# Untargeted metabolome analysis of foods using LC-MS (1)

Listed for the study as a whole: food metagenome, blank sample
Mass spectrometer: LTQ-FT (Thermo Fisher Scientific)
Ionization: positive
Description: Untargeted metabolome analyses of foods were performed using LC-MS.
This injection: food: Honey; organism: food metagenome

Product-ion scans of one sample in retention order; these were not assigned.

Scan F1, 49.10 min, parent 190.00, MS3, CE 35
171.9948 <1000>
162.1299 <11>

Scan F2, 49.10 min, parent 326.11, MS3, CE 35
280.2126 <1000>
161.7666 <79>
308.1403 <44>
196.2212 <38>
298.1985 <37>
264.3189 <36>
224.1422 <17>
197.0925 <15>
293.0244 <13>

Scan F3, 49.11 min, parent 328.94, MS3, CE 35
167.0296 <1000>
263.0508 <997>
155.6375 <894>

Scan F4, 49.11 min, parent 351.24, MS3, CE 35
333.3533 <1000>
334.3774 <646>
207.0929 <512>
321.3261 <306>
175.0563 <233>
287.4555 <205>
322.9551 <117>

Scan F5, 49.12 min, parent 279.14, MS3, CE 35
270.0436 <1000>
207.3416 <792>

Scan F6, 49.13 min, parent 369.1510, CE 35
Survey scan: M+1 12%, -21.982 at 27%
351.4315 <1000>
279.1555 <509>
207.1141 <237>
309.1950 <208>
350.7584 <187>
359.8683 <123>
321.2263 <95>
333.4104 <85>
249.3004 <83>
352.3158 <51>

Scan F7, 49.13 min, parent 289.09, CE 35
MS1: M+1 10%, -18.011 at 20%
271.0446 <1000>
127.0088 <208>
227.0840 <185>
253.0129 <135>
209.1187 <91>
279.8167 <57>
181.1303 <51>
235.0848 <47>
144.8239 <46>
217.1448 <40>

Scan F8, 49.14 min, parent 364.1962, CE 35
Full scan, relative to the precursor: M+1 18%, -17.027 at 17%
331.1795 <1000>
313.1270 <363>
348.3958 <281>
204.1992 <89>
285.0647 <47>
357.0703 <46>
349.2279 <45>
328.2029 <32>
244.2351 <25>
144.8192 <22>

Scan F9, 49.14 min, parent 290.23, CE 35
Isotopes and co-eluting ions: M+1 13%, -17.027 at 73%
200.0516 <1000>
280.9776 <241>
272.1302 <160>
273.1103 <71>
244.1542 <46>
254.9381 <44>
191.1279 <38>
249.0853 <17>

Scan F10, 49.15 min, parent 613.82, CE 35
555.2655 <1000>
548.2954 <989>
565.3221 <605>
452.3712 <590>
334.0422 <290>
361.2277 <279>
596.0981 <246>
225.2514 <221>
315.2975 <202>

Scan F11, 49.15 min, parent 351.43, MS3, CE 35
333.3941 <1000>
305.1867 <738>
321.4142 <464>
295.2735 <456>
293.0223 <387>
306.8885 <365>
320.7245 <328>
334.8840 <315>
303.1465 <227>
261.9156 <182>

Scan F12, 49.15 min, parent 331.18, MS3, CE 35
313.2553 <1000>
169.0627 <773>
187.1184 <439>
185.0041 <366>
294.9580 <298>
108.9591 <217>
274.9808 <74>

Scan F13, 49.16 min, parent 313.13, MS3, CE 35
185.2775 <1000>
168.9619 <839>
139.1609 <439>
121.0316 <345>

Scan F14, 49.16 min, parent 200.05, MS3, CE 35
191.0205 <1000>
170.0525 <485>
155.0493 <181>
182.1546 <59>
175.6583 <42>
152.0350 <36>
160.9418 <32>
146.0757 <24>
191.7731 <21>

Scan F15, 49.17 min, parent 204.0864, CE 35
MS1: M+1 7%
167.9570 <1000>
113.9211 <689>
185.9662 <340>
138.0472 <295>
125.9577 <221>
95.9392 <162>
156.0233 <157>
144.0010 <143>
150.0356 <103>
127.0537 <38>

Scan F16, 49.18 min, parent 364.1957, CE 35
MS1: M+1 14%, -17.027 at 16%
331.0145 <1000>
313.1652 <348>
349.2211 <187>
187.0701 <115>
204.1910 <78>
295.2280 <55>
276.2083 <52>
285.3011 <44>
328.2478 <43>
287.2932 <41>

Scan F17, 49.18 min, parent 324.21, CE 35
268.2264 <1000>
306.1402 <34>
212.0869 <27>
264.2621 <12>

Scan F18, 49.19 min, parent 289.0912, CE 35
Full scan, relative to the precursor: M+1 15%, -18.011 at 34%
271.0637 <1000>
126.9552 <495>
252.9965 <236>
280.1924 <156>
227.2498 <115>
234.9442 <96>
209.2003 <76>
243.1611 <73>
201.0084 <58>
261.1169 <54>

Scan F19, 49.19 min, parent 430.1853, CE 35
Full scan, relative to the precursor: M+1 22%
189.9716 <1000>
326.2172 <661>
327.2596 <301>
191.0164 <276>
172.0123 <156>
298.2540 <152>
340.3230 <128>
143.9837 <115>
413.3352 <89>
412.3441 <79>

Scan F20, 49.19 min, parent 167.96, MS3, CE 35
109.9564 <1000>
150.0220 <735>
126.0021 <448>
138.0704 <156>
126.9779 <34>
139.9080 <22>
123.7957 <20>
124.9493 <17>
121.9514 <13>
98.7184 <10>

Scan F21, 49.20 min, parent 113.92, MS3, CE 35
95.9005 <1000>

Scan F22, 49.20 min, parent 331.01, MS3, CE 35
313.1760 <1000>
186.5175 <885>
169.0953 <713>
110.9968 <123>

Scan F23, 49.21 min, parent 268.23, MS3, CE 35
212.0937 <1000>
252.1011 <115>
166.1369 <19>
120.0944 <17>

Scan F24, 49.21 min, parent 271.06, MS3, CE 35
209.1599 <1000>
211.1560 <428>
253.1757 <417>
217.1047 <162>
150.9860 <98>
234.9025 <76>
241.3970 <74>
145.1191 <68>
225.0462 <54>

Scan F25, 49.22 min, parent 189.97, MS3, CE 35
171.9269 <1000>
143.9087 <46>

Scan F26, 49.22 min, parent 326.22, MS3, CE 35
280.1658 <1000>
190.1987 <69>
311.1580 <69>
308.0309 <65>
163.1789 <57>
298.2632 <48>
281.2758 <47>
161.8317 <38>
258.4741 <33>
227.5885 <16>

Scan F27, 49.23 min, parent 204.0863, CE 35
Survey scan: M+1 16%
167.9288 <1000>
113.9742 <669>
186.0813 <362>
137.9778 <347>
125.9579 <300>
95.8698 <202>
155.9694 <190>
144.0533 <112>
149.9328 <82>
126.8472 <44>

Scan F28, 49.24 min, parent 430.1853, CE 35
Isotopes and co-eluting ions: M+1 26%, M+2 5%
189.9814 <1000>
327.3338 <891>
326.2147 <680>
191.1379 <518>
298.2875 <241>
144.0415 <224>
384.3004 <208>
367.2357 <197>
299.1950 <153>
366.3156 <140>

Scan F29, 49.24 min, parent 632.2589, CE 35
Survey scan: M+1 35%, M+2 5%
471.3754 <1000>
470.4138 <393>
453.6717 <108>
506.2502 <43>
275.2188 <40>
505.4318 <37>
486.3966 <30>
439.1920 <27>
452.4352 <25>
615.6151 <21>

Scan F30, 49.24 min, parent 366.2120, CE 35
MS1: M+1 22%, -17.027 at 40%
331.1584 <1000>
313.1181 <475>
204.0709 <167>
187.1040 <108>
349.2312 <105>
357.7222 <89>
203.1143 <36>
307.2076 <36>
169.0967 <23>
328.0603 <13>
